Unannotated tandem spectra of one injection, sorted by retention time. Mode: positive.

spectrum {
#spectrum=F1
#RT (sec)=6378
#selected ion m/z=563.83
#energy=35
| m/z | интенсивность |
| :--- | :--- |
| 168.3448 | 999 |
}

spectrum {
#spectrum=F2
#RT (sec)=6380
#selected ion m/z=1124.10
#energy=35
| m/z | интенсивность |
| :--- | :--- |
| 740.4252 | 484 |
| 949.9613 | 829 |
| 1038.9823 | 999 |
}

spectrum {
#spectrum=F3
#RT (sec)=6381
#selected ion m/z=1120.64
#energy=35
| m/z | интенсивность |
| :--- | :--- |
| 300.6822 | 292 |
| 510.5549 | 599 |
| 966.1718 | 999 |
| 1001.3993 | 999 |
}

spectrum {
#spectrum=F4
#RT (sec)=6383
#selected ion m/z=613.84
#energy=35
| m/z | интенсивность |
| :--- | :--- |
| 504.0221 | 421 |
| 520.3994 | 999 |
}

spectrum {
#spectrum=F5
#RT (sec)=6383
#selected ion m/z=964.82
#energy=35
| m/z | интенсивность |
| :--- | :--- |
| 476.8241 | 108 |
| 706.4111 | 99 |
| 733.8226 | 999 |
| 855.3525 | 132 |
| 864.4365 | 88 |
}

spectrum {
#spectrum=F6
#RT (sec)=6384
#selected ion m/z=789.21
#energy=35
| m/z | интенсивность |
| :--- | :--- |
| 302.1386 | 999 |
}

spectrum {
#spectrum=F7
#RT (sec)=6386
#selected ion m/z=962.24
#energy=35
| m/z | интенсивность |
| :--- | :--- |
| 835.5834 | 999 |
}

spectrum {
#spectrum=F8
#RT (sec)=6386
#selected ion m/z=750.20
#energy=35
| m/z | интенсивность |
| :--- | :--- |
| 453.5034 | 999 |
}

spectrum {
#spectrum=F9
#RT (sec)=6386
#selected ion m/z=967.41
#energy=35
| m/z | интенсивность |
| :--- | :--- |
| 550.4269 | 999 |
| 645.5406 | 822 |
}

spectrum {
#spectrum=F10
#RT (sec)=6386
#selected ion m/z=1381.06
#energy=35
| m/z | интенсивность |
| :--- | :--- |
| 441.6324 | 999 |
}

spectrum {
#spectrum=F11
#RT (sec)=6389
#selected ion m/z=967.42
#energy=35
| m/z | интенсивность |
| :--- | :--- |
| 451.4517 | 999 |
}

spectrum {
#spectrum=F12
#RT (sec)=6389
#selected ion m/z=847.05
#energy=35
| m/z | интенсивность |
| :--- | :--- |
| 266.6144 | 355 |
| 383.0526 | 999 |
}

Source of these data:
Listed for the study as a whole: food metagenome, blank sample
Instrument: LTQ-FT (Thermo Fisher Scientific)
Sample: food: Natto; organism: food metagenome
Study: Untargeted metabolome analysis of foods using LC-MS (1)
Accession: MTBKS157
